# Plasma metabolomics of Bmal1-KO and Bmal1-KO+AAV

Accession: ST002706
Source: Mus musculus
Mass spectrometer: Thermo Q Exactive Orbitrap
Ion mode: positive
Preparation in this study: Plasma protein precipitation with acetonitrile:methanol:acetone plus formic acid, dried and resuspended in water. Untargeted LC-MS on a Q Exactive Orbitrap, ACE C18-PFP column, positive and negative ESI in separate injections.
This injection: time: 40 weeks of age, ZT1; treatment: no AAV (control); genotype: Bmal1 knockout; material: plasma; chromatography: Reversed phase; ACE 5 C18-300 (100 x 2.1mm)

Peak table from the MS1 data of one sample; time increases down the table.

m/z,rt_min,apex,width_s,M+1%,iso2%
207.017,2.23,1.0e5,3,-,-
110.528,2.24,2.3e5,2,-,-
360.162,2.24,1.9e5,2,17,-
122.036,2.24,1.1e5,3,-,-
204.979,2.24,9.1e5,4,6,16
335.117,2.24,3.5e5,2,27,-
173.029,2.24,3.5e5,5,17,-
275.047,2.24,3.0e5,2,12,-
193.028,2.24,2.9e5,4,-,-
218.995,2.24,2.0e5,3,-,-
99.021,2.24,2.0e5,2,-,-
167.046,2.24,1.6e5,2,20,-
165.033,2.24,1.2e5,3,-,-
184.992,2.24,9.5e4,3,-,-
233.059,2.25,8.1e5,3,10,-
351.095,2.25,4.7e5,2,16,-
247.048,2.25,3.4e5,3,10,-
367.067,2.25,2.2e5,2,15,47
217.987,2.25,2.0e5,3,-,-
143.001,2.25,1.9e5,3,-,-
293.053,2.25,1.5e5,3,-,-
249.081,2.25,1.4e5,2,-,-
357.064,2.25,1.1e5,3,-,-
187.044,2.25,9.6e4,2,-,-
231.071,2.25,9.4e4,2,-,-
265.059,2.25,9.4e4,2,-,-
366.059,2.25,3.9e5,3,-,-
337.105,2.25,2.8e5,2,11,-
133.534,2.25,2.1e5,2,-,-
113.031,2.25,1.8e5,3,-,-
125.044,2.25,1.6e5,2,-,-
253.065,2.25,1.3e5,3,-,-
161.012,2.25,1.2e5,2,-,-
124.028,2.25,7.2e5,3,-,-
263.020,2.25,6.7e5,3,10,16
203.971,2.25,3.7e5,5,-,-
182.030,2.25,2.0e5,2,-,-
167.070,2.25,1.7e5,3,-,-
302.094,2.25,1.5e5,1,-,-
101.523,2.25,1.4e5,5,-,-
90.015,2.25,1.1e5,2,-,-
83.049,2.25,1.1e5,12,-,-
148.039,2.25,1.0e5,44,-,-
134.026,2.26,2.9e5,4,-,-
244.997,2.26,2.1e5,3,-,-
203.091,2.26,2.1e5,3,-,-
378.142,2.26,1.3e5,1,-,-
135.080,2.26,1.2e5,63,-,-
124.991,2.26,9.6e4,2,-,-
470.172,2.26,2.7e5,2,20,-
185.080,2.26,2.0e5,3,-,-
277.076,2.26,1.2e5,3,-,-
109.065,2.26,9.4e4,65,-,-
125.060,2.26,2.3e5,11,-,-
405.189,2.26,1.1e5,1,-,-
352.196,2.27,4.8e5,2,-,-
259.057,2.27,2.9e5,3,-,-
83.086,2.27,2.0e5,1,-,-
113.096,2.27,1.5e5,67,-,-
279.158,2.27,1.4e5,64,-,-
137.060,2.27,1.8e5,50,-,-
170.058,2.28,2.6e5,3,-,-
329.141,2.28,3.1e5,3,-,-
482.216,2.28,1.9e5,3,-,-
432.236,2.28,2.8e5,3,23,-
263.195,2.28,7.1e5,3,-,-
285.178,2.29,3.9e5,4,-,-
153.127,2.29,2.4e5,79,-,-
135.109,2.29,1.9e5,4,-,-
99.081,2.29,4.0e5,82,-,-
75.032,2.29,2.3e5,4,-,-
97.065,2.29,1.7e5,1,-,-
115.075,2.30,6.4e5,8,-,-
70.013,2.30,2.9e5,4,-,-
115.112,2.30,2.3e5,15,-,-
125.095,2.30,1.8e5,1,-,-
251.083,2.30,4.6e5,3,-,-
216.054,2.31,2.0e5,3,-,-
119.034,2.31,2.0e5,15,-,-
367.157,2.31,8.9e5,7,-,-
83.061,2.31,2.8e5,5,-,-
109.101,2.31,2.6e5,87,-,-
455.186,2.31,2.4e5,4,-,-
119.085,2.31,1.2e5,14,-,-
103.076,2.32,1.4e5,15,-,-
123.055,2.32,1.4e5,8,-,-
279.158,2.32,1.2e5,14,-,-
493.142,2.32,1.2e5,4,-,-
171.137,2.32,1.2e5,12,-,-
135.080,2.32,1.4e5,12,-,-
149.059,2.32,1.1e5,13,-,-
267.056,2.32,1.1e5,3,-,-
97.065,2.32,1.1e5,2,-,-
151.111,2.33,1.6e5,14,-,-
81.521,2.33,1.2e5,5,-,-
87.081,2.33,1.1e5,80,-,-
130.049,2.33,1.2e5,4,-,-
171.149,2.33,9.7e4,2,-,-
190.118,2.33,7.0e5,5,8,-
368.160,2.33,1.6e5,4,-,-
85.065,2.33,1.2e5,15,-,-
139.075,2.33,1.1e5,12,-,-
84.960,2.34,2.3e5,2,-,-
157.122,2.34,1.8e5,12,-,-
139.039,2.34,1.5e5,11,-,-
153.054,2.34,1.5e5,12,-,-
169.122,2.34,1.4e5,12,-,-
156.966,2.34,1.0e5,12,-,-
132.171,2.34,9.7e4,1,-,-
135.945,2.34,2.0e5,10,-,-
125.002,2.34,1.7e5,11,-,-
102.970,2.34,1.6e5,10,-,-
144.956,2.34,1.5e5,10,-,-
129.020,2.34,1.3e5,8,-,-
144.065,2.34,1.2e5,3,-,-
102.092,2.34,1.0e5,1,-,-
201.086,2.34,2.5e5,4,-,-
106.992,2.34,1.6e5,13,-,-
81.070,2.34,1.4e5,15,-,-
97.008,2.34,1.4e5,11,-,-
134.986,2.34,9.6e4,11,-,-
218.112,2.35,2.8e5,4,-,-
113.023,2.35,1.2e5,13,-,-
253.179,2.35,9.6e4,13,-,-
109.065,2.35,9.5e4,15,-,-
158.002,2.35,2.9e5,16,-,-
184.985,2.35,2.3e5,13,-,-
190.070,2.35,2.0e5,3,-,-
149.023,2.35,1.9e5,14,-,-
240.095,2.35,1.6e5,3,-,-
110.009,2.35,4.1e5,10,-,-
116.070,2.35,3.2e5,5,-,-
186.956,2.35,2.4e5,13,-,-
143.959,2.35,1.8e5,12,-,-
120.023,2.36,3.0e5,15,-,-
88.023,2.36,3.2e5,2,-,-
130.008,2.36,2.6e5,15,-,-
132.066,2.37,4.7e5,3,-,-
125.096,2.37,1.8e5,13,-,-
114.055,2.37,1.5e5,5,-,-
105.004,2.37,1.4e5,12,-,-
159.065,2.37,1.1e5,11,-,-
95.086,2.37,1.0e5,12,-,-
116.966,2.37,9.5e4,11,-,-
154.047,2.38,7.2e5,4,6,-
90.055,2.38,2.8e5,4,-,-
113.964,2.38,2.2e5,14,-,-
230.124,2.38,1.4e5,4,-,-
224.110,2.38,1.3e5,4,-,-
122.036,2.38,1.2e5,2,-,-
221.092,2.38,1.2e5,3,-,-
128.951,2.38,3.3e5,16,-,-
99.034,2.38,1.3e5,4,-,-
175.018,2.38,9.6e4,9,-,-
145.041,2.39,2.2e5,3,-,-
155.003,2.39,1.2e5,5,-,-
113.031,2.39,3.3e5,4,-,-
105.049,2.40,9.3e5,4,4,-
189.006,2.40,3.8e5,9,-,-
135.536,2.40,1.4e5,3,-,-
153.049,2.40,1.4e5,3,-,-
293.053,2.40,1.3e5,3,-,-
166.017,2.40,1.3e5,4,-,-
121.539,2.40,1.3e5,2,-,-
97.992,2.40,1.1e5,5,-,-
184.028,2.40,9.9e4,8,-,-
104.042,2.40,3.8e5,3,-,-
143.001,2.40,1.2e5,9,-,-
200.972,2.42,1.3e5,12,-,-
223.020,2.42,1.3e5,4,-,-
159.969,2.42,7.9e5,12,-,-
130.017,2.42,1.1e5,10,-,-
84.081,2.43,7.3e5,67,-,-
88.023,2.43,4.7e5,8,-,-
99.531,2.43,3.1e5,11,-,-
143.996,2.43,1.9e5,12,-,-
148.018,2.43,1.1e5,10,-,-
141.015,2.43,2.0e5,3,-,-
176.972,2.44,1.9e5,12,-,-
161.969,2.44,1.6e5,12,-,-
98.984,2.46,1.0e5,10,-,-
125.045,2.47,1.8e5,4,-,-
244.997,2.47,1.7e5,5,-,-
207.017,2.47,1.4e5,9,-,-
173.029,2.47,3.0e5,6,-,-
83.022,2.47,2.6e5,10,-,-
167.046,2.47,1.4e5,3,-,-
204.979,2.48,7.9e5,5,6,-
110.528,2.48,6.5e5,4,-,-
233.059,2.48,5.8e5,3,11,-
351.095,2.48,2.8e5,3,14,-
122.036,2.48,2.8e5,5,-,-
366.059,2.48,2.3e5,3,41,-
275.047,2.48,2.0e5,3,-,-
165.033,2.48,1.7e5,7,-,-
265.059,2.48,1.6e5,3,-,-
337.105,2.48,1.5e5,3,-,-
142.038,2.48,1.4e5,3,-,-
144.541,2.48,1.3e5,4,-,-
99.021,2.48,1.1e5,4,-,-
262.012,2.48,6.5e5,3,-,-
263.020,2.48,5.0e5,3,11,16
247.048,2.48,4.4e5,3,10,-
193.028,2.48,3.3e5,4,6,-
221.981,2.48,3.1e5,4,-,-
191.039,2.48,2.9e5,8,-,-
249.081,2.48,2.0e5,3,-,-
335.117,2.48,1.5e5,3,28,-
161.012,2.48,1.3e5,4,-,-
124.028,2.48,2.6e5,3,-,-
153.091,2.48,2.0e5,12,-,-
146.117,2.48,1.8e5,3,-,-
133.535,2.48,1.6e5,3,-,-
200.000,2.49,1.0e5,4,-,-
183.101,2.49,9.4e4,12,-,-
203.971,2.49,2.8e5,5,-,-
86.060,2.50,2.2e5,4,-,-
225.120,2.50,1.5e5,2,-,-
157.083,2.50,1.2e5,10,-,-
101.523,2.50,1.9e5,5,-,-
257.146,2.51,3.2e5,7,11,-
182.115,2.51,1.4e5,1,-,-
224.127,2.52,1.3e5,2,-,-
164.146,2.52,6.0e5,2,-,-
160.132,2.52,5.0e5,4,-,-
95.153,2.52,4.9e5,2,-,-
140.151,2.52,3.3e5,2,-,-
116.107,2.53,4.3e5,4,-,-
111.117,2.53,2.5e5,83,-,-
75.031,2.54,6.9e5,2,-,-
147.076,2.54,5.7e5,4,-,-
73.065,2.54,3.5e5,9,-,-
129.066,2.54,4.2e5,3,-,-
73.029,2.55,3.9e5,6,-,-
448.208,2.55,1.1e5,3,-,-
285.178,2.55,7.0e5,7,-,-
447.201,2.55,1.1e5,3,-,-
137.119,2.55,5.6e5,7,-,-
87.094,2.56,7.2e5,7,-,-
160.104,2.56,3.0e5,1,-,-
216.054,2.56,2.7e5,1,-,-
187.071,2.56,1.2e5,4,-,-
432.236,2.56,4.9e5,3,-,-
170.058,2.56,4.5e5,6,-,-
143.106,2.56,3.3e5,2,-,-
89.060,2.57,3.3e5,1,-,-
117.091,2.57,2.5e5,8,-,-
137.132,2.57,2.2e5,1,-,-
482.216,2.57,1.3e5,3,-,-
88.103,2.57,2.9e5,2,-,-
119.034,2.57,2.0e5,2,-,-
99.531,2.57,1.2e5,2,-,-
75.031,2.58,5.9e5,4,-,-
235.169,2.59,9.9e4,2,-,-
135.109,2.60,2.5e5,6,-,-
160.132,2.60,1.9e5,2,-,-
329.142,2.60,2.4e5,1,-,-
160.104,2.60,2.4e5,3,-,-
123.117,2.61,2.0e5,299,-,-
347.148,2.61,9.6e4,2,-,-
86.993,2.61,1.6e5,2,-,-
119.034,2.62,1.8e5,21,-,-
84.081,2.63,7.1e5,59,-,-
72.081,2.64,1.5e5,2,-,-
75.031,2.64,3.1e5,2,-,-
89.060,2.64,2.6e5,194,-,-
70.013,2.64,2.4e5,4,-,-
141.071,2.64,1.2e5,2,-,-
136.021,2.64,1.2e5,53,-,-
322.015,2.65,1.7e5,2,-,-
232.027,2.65,1.3e5,1,-,-
113.023,2.65,1.2e5,6,-,-
127.039,2.65,1.1e5,1,-,-
91.055,2.65,3.5e5,10,-,-
169.096,2.65,2.5e5,3,-,-
103.039,2.65,2.2e5,55,-,-
125.096,2.65,1.9e5,4,-,-
113.096,2.65,1.5e5,55,-,-
81.070,2.65,1.6e5,52,-,-
135.116,2.65,1.3e5,21,-,-
103.076,2.65,1.2e5,1,-,-
116.071,2.66,1.4e5,217,-,-
135.080,2.66,1.3e5,52,-,-
180.041,2.66,1.8e5,2,-,-
73.065,2.66,2.6e5,191,-,-
86.118,2.67,1.8e5,3,-,-
111.044,2.67,1.5e5,3,-,-
117.935,2.67,1.0e5,11,-,-
87.081,2.67,1.1e5,53,-,-
81.521,2.67,1.1e5,2,-,-
191.054,2.67,1.1e5,2,-,-
97.065,2.68,1.0e5,1,-,-
101.024,2.68,1.1e5,5,-,-
139.963,2.69,1.4e5,191,-,-
257.146,2.70,4.5e5,19,14,-
71.050,2.71,9.5e4,6,-,-
188.053,2.73,1.3e5,5,-,-
88.076,2.73,1.5e5,54,-,-
139.039,2.73,1.2e5,217,-,-
166.072,2.75,5.7e5,4,6,-
123.080,2.75,9.6e4,52,-,-
155.045,2.77,1.8e5,4,-,-
135.101,2.78,9.5e4,51,-,-
132.144,2.79,1.6e5,1,-,-
157.097,2.82,4.0e5,4,-,-
130.086,2.82,5.3e5,5,7,-
111.092,2.82,1.4e5,4,-,-
132.061,2.82,1.1e5,7,-,-
208.063,2.83,1.2e5,4,-,-
102.092,2.84,1.3e5,216,-,-
144.101,2.84,9.6e4,9,-,-
276.143,2.86,6.1e5,6,13,-
126.091,2.87,3.4e5,8,-,-
181.025,2.87,9.7e4,4,-,-
226.083,2.87,2.1e5,4,9,-
203.007,2.87,2.1e5,4,-,-
165.099,2.89,1.0e5,8,-,-
151.035,2.92,1.1e5,28,-,-
156.042,2.94,6.7e5,17,-,-
171.534,3.00,3.0e5,4,14,-
133.049,3.01,2.1e5,5,-,-
186.980,3.01,1.1e5,205,-,-
84.960,3.03,3.1e5,52,-,-
126.066,3.03,1.3e5,4,-,-
183.101,3.03,1.0e5,49,-,-
258.108,3.03,1.6e5,4,12,-
172.977,3.04,9.8e4,50,-,-
253.081,3.05,8.6e5,5,12,-
162.058,3.08,8.8e5,5,10,5
251.074,3.10,6.1e5,5,9,-
229.093,3.10,4.5e5,4,8,-
368.153,3.11,1.0e5,5,-,-
267.048,3.12,2.0e5,5,10,-
162.967,3.12,1.2e5,188,-,-
316.136,3.14,1.4e5,5,-,-
202.118,3.15,1.6e5,7,-,-
98.984,3.15,9.5e4,49,-,-
191.102,3.16,6.7e5,4,7,-
140.034,3.16,2.3e5,4,8,-
127.039,3.16,1.5e5,9,-,-
129.066,3.19,6.7e5,4,5,-
130.086,3.19,4.1e5,6,-,-
151.039,3.19,1.9e5,4,-,-
161.018,3.22,9.7e4,10,-,-
78.055,3.24,1.0e5,6,-,-
240.107,3.26,1.3e5,5,-,-
145.049,3.27,3.3e5,5,-,-
185.042,3.27,1.1e5,6,-,-
162.058,3.29,1.3e5,5,-,-
83.022,3.31,2.9e5,48,-,-
129.052,3.32,1.1e5,47,-,-
225.086,3.35,3.2e5,5,-,-
232.117,3.37,1.3e5,5,-,-
97.008,3.38,1.8e5,49,-,-
83.050,3.38,1.0e5,9,-,-
158.081,3.39,1.0e5,5,-,-
243.083,3.39,4.0e5,5,10,-
125.060,3.39,2.9e5,7,9,-
167.070,3.39,2.6e5,8,11,-
221.101,3.39,2.4e5,5,9,-
185.080,3.40,2.5e5,5,10,-
153.053,3.40,1.5e5,14,-,-
85.065,3.41,1.5e5,57,-,-
127.050,3.47,2.6e5,4,-,-
257.146,3.47,3.5e5,2,9,-
156.042,3.48,8.7e5,21,6,7
225.086,3.48,1.9e5,4,-,-
344.133,3.49,6.1e5,5,18,-
110.009,3.50,4.9e5,192,-,-
70.013,3.50,2.1e5,1,-,-
171.149,3.50,1.5e5,35,-,-
235.169,3.50,1.4e5,218,-,-
145.122,3.51,2.1e5,191,-,-
121.065,3.51,5.5e5,8,-,-
371.100,3.51,3.9e5,208,-,-
129.091,3.51,2.2e5,216,-,-
253.179,3.51,1.2e5,52,-,-
95.049,3.51,9.4e4,3,-,-
91.054,3.51,5.1e5,9,-,-
316.136,3.51,2.3e5,5,-,-
144.956,3.51,1.4e5,87,-,-
173.153,3.51,9.5e4,183,-,-
70.013,3.52,2.6e5,2,-,-
77.039,3.52,2.2e5,2,-,-
366.114,3.52,1.2e5,3,-,-
179.106,3.52,9.7e4,189,-,-
210.082,3.52,6.7e5,4,-,-
129.064,3.52,2.5e5,5,-,-
221.041,3.52,1.7e5,5,-,-
125.069,3.53,1.5e5,4,-,-
222.035,3.53,1.5e5,5,-,-
120.057,3.53,1.4e5,5,-,-
226.044,3.53,2.5e5,6,-,-
187.097,3.53,2.4e5,5,-,-
77.039,3.53,2.4e5,3,-,-
145.954,3.53,1.0e5,186,-,-
88.023,3.53,4.3e5,2,-,-
385.135,3.53,3.7e5,5,23,-
137.060,3.53,2.0e5,11,-,-
109.065,3.53,1.4e5,23,-,-
